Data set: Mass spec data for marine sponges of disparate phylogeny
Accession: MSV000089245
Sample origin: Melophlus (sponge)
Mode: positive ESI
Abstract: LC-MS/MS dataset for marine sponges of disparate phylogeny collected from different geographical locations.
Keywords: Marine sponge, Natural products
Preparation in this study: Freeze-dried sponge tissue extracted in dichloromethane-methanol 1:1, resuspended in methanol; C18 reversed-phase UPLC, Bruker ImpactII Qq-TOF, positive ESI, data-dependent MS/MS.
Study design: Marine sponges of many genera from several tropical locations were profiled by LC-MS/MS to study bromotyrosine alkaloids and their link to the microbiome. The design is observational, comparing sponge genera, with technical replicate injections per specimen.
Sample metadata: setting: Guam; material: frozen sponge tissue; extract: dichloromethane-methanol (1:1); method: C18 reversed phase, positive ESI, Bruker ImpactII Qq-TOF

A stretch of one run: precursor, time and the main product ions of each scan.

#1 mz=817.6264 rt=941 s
peak_mz	int %
390.2979	4
422.3239	16
450.3188	100
451.3222	25

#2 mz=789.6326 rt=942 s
peak_mz	int %
184.0728	5
390.2975	12
422.3236	100
423.3269	25

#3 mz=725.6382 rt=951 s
peak_mz	int %
104.0701	100
105.0735	5
118.0857	5
356.3148	83
357.3182	20
368.3148	28
369.3182	7
370.3296	7

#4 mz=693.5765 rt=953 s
peak_mz	int %
104.0702	100
105.0736	4
338.2684	7
356.3152	89
357.3187	20

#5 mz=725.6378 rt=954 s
peak_mz	int %
104.0702	100
105.0734	4
356.3151	78
357.3184	18
368.3153	30
369.3186	7
370.3299	8

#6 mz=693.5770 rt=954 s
peak_mz	int %
104.0702	96
105.0735	4
338.2680	5
356.3151	100
357.3186	22

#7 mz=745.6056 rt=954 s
peak_mz	int %
104.0702	19
184.0728	32
356.3155	14
378.2970	100
379.3007	21
390.2971	73
391.3013	17
392.3115	11
394.2713	12
394.3309	5

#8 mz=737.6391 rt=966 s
peak_mz	int %
104.0702	100
105.0736	4
118.0859	4
356.3152	53
357.3187	12
378.2971	19
379.3004	12
382.3309	54
383.3344	14

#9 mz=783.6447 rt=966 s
peak_mz	int %
104.0703	71
118.0857	4
184.0728	6
265.2522	11
336.2896	7
368.3152	67
369.3188	16
404.3131	11
428.3365	100
429.3399	26
430.3430	4

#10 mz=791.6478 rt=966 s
peak_mz	int %
118.0858	11
184.0729	17
378.2973	6
414.3572	5
436.3391	100
437.3427	25
450.3184	5

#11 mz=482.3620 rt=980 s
peak_mz	int %
118.0857	100
119.0878	5
442.3530	5
480.3083	26
482.3625	16

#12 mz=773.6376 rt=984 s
peak_mz	int %
184.0728	16
392.3129	100
393.3163	23
404.3129	96
405.3164	23
406.3232	4

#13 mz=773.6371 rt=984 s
peak_mz	int %
184.0725	11
392.3125	100
393.3161	24
404.3126	94
405.3162	23

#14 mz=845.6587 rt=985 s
peak_mz	int %
184.0727	13
462.3547	9
464.3338	100
465.3373	28
476.3340	23
477.3373	6

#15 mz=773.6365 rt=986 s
peak_mz	int %
184.0728	10
392.3127	100
393.3163	24
404.3127	93
405.3163	23

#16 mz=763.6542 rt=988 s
peak_mz	int %
104.0703	58
184.0727	14
382.3308	58
383.3344	14
392.3127	100
393.3161	26

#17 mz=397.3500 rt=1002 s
peak_mz	int %
104.0703	18
118.0859	100
119.0889	5
364.3208	5

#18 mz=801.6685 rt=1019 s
peak_mz	int %
184.0726	65
185.0761	4
406.3285	83
407.3322	19
418.3285	100
419.3316	27
420.3380	4
798.6373	5

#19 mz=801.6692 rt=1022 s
peak_mz	int %
184.0729	55
406.3289	99
407.3323	22
418.3290	100
419.3327	29
420.3414	8
422.3041	6
798.6368	4

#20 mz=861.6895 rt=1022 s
peak_mz	int %
184.0728	13
478.3499	100
479.3535	30
480.3564	5

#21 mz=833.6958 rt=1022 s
peak_mz	int %
118.0861	10
184.0727	34
369.3366	7
406.3289	7
450.3186	13
450.3550	100
451.3585	27
456.3690	9

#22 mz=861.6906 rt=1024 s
peak_mz	int %
184.0729	13
478.3500	100
479.3531	27

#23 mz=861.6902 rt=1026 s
peak_mz	int %
184.0729	11
478.3499	100
479.3535	28
480.3567	4

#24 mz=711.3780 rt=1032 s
peak_mz	int %
184.0720	5
311.1686	15
337.1472	97
338.1494	23
339.1488	4
355.1584	23
356.1613	4
363.1267	78
364.1287	18
365.1294	4
381.1370	100
382.1398	22
383.1373	6
399.1472	8
437.1994	17
438.2008	5
537.2522	64
538.2545	23
539.2564	4
555.2615	8

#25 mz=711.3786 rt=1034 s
peak_mz	int %
104.0702	4
184.0737	10
311.1681	13
337.1477	95
338.1506	21
355.1588	20
356.1609	6
363.1271	77
364.1285	21
365.1309	4
381.1376	100
382.1396	25
383.1398	6
399.1491	8
437.1996	16
438.2046	5
536.5408	8
537.2527	61
538.2554	22
539.2578	5
555.2626	6

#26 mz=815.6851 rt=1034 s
peak_mz	int %
104.0703	5
184.0728	17
406.3290	47
407.3320	12
410.3626	6
432.3444	100
433.3483	25

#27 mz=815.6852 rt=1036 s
peak_mz	int %
184.0730	12
406.3289	45
407.3329	10
410.3624	4
432.3445	100
433.3481	26

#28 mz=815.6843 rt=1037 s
peak_mz	int %
184.0728	10
406.3288	41
407.3323	10
432.3442	100
433.3475	28
434.3506	4

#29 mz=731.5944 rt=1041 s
peak_mz	int %
104.0705	6
184.0728	36
366.2997	100
367.3038	23
398.3626	5

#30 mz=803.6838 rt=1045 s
peak_mz	int %
104.0706	9
118.0857	5
184.0727	100
185.0763	7
398.3627	5
406.3287	49
407.3315	11
410.3628	6
420.3445	51
421.3481	13
